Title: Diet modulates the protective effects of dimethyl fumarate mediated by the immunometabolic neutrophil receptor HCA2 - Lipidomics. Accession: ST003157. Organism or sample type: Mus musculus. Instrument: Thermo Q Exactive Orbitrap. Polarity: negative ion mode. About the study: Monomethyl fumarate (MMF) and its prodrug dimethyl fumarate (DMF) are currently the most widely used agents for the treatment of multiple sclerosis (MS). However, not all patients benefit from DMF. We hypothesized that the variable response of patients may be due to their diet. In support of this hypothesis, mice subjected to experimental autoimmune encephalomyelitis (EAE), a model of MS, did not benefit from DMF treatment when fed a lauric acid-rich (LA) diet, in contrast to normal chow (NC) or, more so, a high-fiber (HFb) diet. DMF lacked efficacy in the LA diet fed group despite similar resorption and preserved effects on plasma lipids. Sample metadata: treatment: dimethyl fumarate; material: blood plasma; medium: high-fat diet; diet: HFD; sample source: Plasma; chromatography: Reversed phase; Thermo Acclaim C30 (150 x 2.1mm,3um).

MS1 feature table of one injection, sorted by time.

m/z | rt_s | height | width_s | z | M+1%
632.9247 | 313 | 4.4e4 | 14 | - | -
447.3460 | 313 | 3.9e4 | 13 | - | -
451.3258 | 313 | 3.6e4 | 14 | - | -
978.5968 | 314 | 4.1e5 | 8 | 1 | 60
509.3304 | 314 | 1.7e5 | 10 | 1 | 44
1005.6323 | 314 | 1.0e5 | 8 | - | -
455.3900 | 314 | 9.8e4 | 13 | 1 | 36
499.3798 | 314 | 7.9e4 | 15 | 1 | 50
937.5836 | 314 | 7.2e4 | 8 | 1 | 62
450.3677 | 314 | 5.3e4 | 11 | - | -
564.9371 | 314 | 5.2e4 | 14 | - | -
1029.5942 | 314 | 5.2e4 | 8 | - | -
1005.4987 | 314 | 4.1e4 | 11 | - | -
969.5200 | 314 | 3.7e4 | 11 | - | -
609.4740 | 316 | 1.7e5 | 14 | 1 | 53
508.3568 | 316 | 1.4e5 | 11 | 1 | 37
471.3461 | 316 | 7.8e4 | 13 | - | -
723.5084 | 316 | 4.7e4 | 7 | - | -
631.4565 | 316 | 4.1e4 | 13 | - | -
578.8699 | 316 | 3.7e4 | 26 | - | -
573.4534 | 317 | 3.3e5 | 55 | - | -
535.3083 | 317 | 9.0e4 | 8 | 1 | 42
595.4357 | 317 | 8.9e4 | 47 | 1 | 45
571.4377 | 317 | 4.4e4 | 34 | 1 | 32
547.3083 | 319 | 1.1e5 | 9 | - | -
472.3481 | 319 | 7.0e4 | 10 | - | -
610.4108 | 319 | 5.6e4 | 14 | 1 | 32
564.2991 | 319 | 5.4e4 | 8 | - | -
451.3801 | 319 | 4.3e4 | 46 | - | -
592.4678 | 319 | 3.8e4 | 20 | - | -
545.4225 | 319 | 3.4e4 | 18 | - | -
608.4315 | 322 | 3.7e4 | 14 | - | -
492.3473 | 323 | 1.8e5 | 9 | 1 | 28
522.3943 | 323 | 1.4e5 | 13 | 1 | 32
582.4158 | 323 | 1.2e5 | 15 | 1 | 27
422.3076 | 325 | 1.1e5 | 6 | 1 | 30
588.4323 | 325 | 8.3e4 | 10 | 1 | 21
501.3964 | 328 | 4.1e5 | 15 | 1 | 33
523.3782 | 328 | 1.8e5 | 15 | 1 | 38
494.3630 | 330 | 2.1e5 | 9 | 1 | 25
480.3105 | 330 | 6.3e4 | 10 | - | -
698.4789 | 330 | 5.5e4 | 9 | 1 | 41
463.3229 | 330 | 4.6e4 | 9 | 1 | 37
427.3224 | 333 | 7.3e4 | 8 | - | -
477.3957 | 333 | 6.5e4 | 39 | 1 | 43
947.5086 | 333 | 4.9e4 | 14 | 1 | 77
525.3940 | 333 | 4.0e4 | 14 | 1 | 54
590.4468 | 337 | 3.2e5 | 16 | 1 | 40
809.3702 | 340 | 1.4e5 | 8 | - | -
741.3830 | 340 | 1.2e5 | 10 | - | -
877.3574 | 340 | 1.1e5 | 8 | - | -
561.3236 | 340 | 1.0e5 | 8 | - | -
673.3943 | 342 | 5.3e5 | 14 | 1 | 36
762.5357 | 342 | 3.1e5 | 10 | 1 | 42
923.5075 | 342 | 2.2e5 | 14 | 1 | 63
631.4825 | 342 | 2.0e5 | 10 | 1 | 31
872.4946 | 345 | 4.5e5 | 11 | 1 | 41
940.4830 | 345 | 4.3e5 | 9 | 1 | 50
1008.4701 | 345 | 3.2e5 | 9 | 1 | 56
691.5048 | 345 | 2.6e5 | 10 | 1 | 57
821.4977 | 345 | 2.0e5 | 9 | 1 | 41
1076.4581 | 345 | 1.6e5 | 9 | - | -
1144.4448 | 345 | 1.6e5 | 11 | - | -
574.4568 | 345 | 1.5e5 | 51 | - | -
792.8625 | 345 | 5.9e4 | 21 | - | -
442.0945 | 345 | 5.2e4 | 21 | - | -
675.4064 | 347 | 1.7e5 | 13 | - | -
378.1535 | 347 | 1.3e5 | 13 | - | -
656.8858 | 347 | 1.2e5 | 13 | - | -
602.9142 | 347 | 1.2e5 | 15 | - | -
510.8818 | 347 | 8.6e4 | 15 | - | -
459.3274 | 347 | 7.9e4 | 18 | - | -
842.5562 | 347 | 7.7e4 | 23 | 1 | 68
452.9231 | 347 | 6.9e4 | 17 | - | -
615.9453 | 347 | 6.0e4 | 17 | - | -
683.9347 | 347 | 5.3e4 | 18 | - | -
465.3407 | 349 | 2.3e5 | 9 | 1 | 30
520.9104 | 349 | 2.2e5 | 15 | - | -
361.1636 | 349 | 2.1e5 | 13 | - | -
588.8986 | 349 | 2.0e5 | 13 | - | -
293.1759 | 349 | 1.9e5 | 9 | - | -
1109.6928 | 349 | 1.8e5 | 6 | - | -
325.1845 | 349 | 1.5e5 | 18 | - | -
503.4120 | 349 | 1.4e5 | 41 | - | -
351.2518 | 349 | 1.3e5 | 8 | - | -
339.2001 | 349 | 1.3e5 | 13 | - | -
409.1372 | 349 | 1.3e5 | 6 | - | -
311.1689 | 349 | 1.2e5 | 11 | - | -
441.0883 | 349 | 1.1e5 | 11 | - | -
429.1946 | 349 | 8.0e4 | 8 | - | -
419.1663 | 349 | 7.6e4 | 6 | - | -
577.4853 | 349 | 7.2e4 | 29 | - | -
633.1580 | 349 | 6.4e4 | 8 | - | -
534.9268 | 349 | 6.4e4 | 24 | - | -
368.2420 | 349 | 6.2e4 | 8 | - | -
598.8540 | 349 | 5.3e4 | 21 | - | -
650.4417 | 351 | 2.6e5 | 13 | - | -
1343.7535 | 351 | 2.2e5 | 7 | - | -
717.5203 | 351 | 2.1e5 | 10 | 1 | 32
590.4206 | 351 | 1.8e5 | 13 | 1 | 31
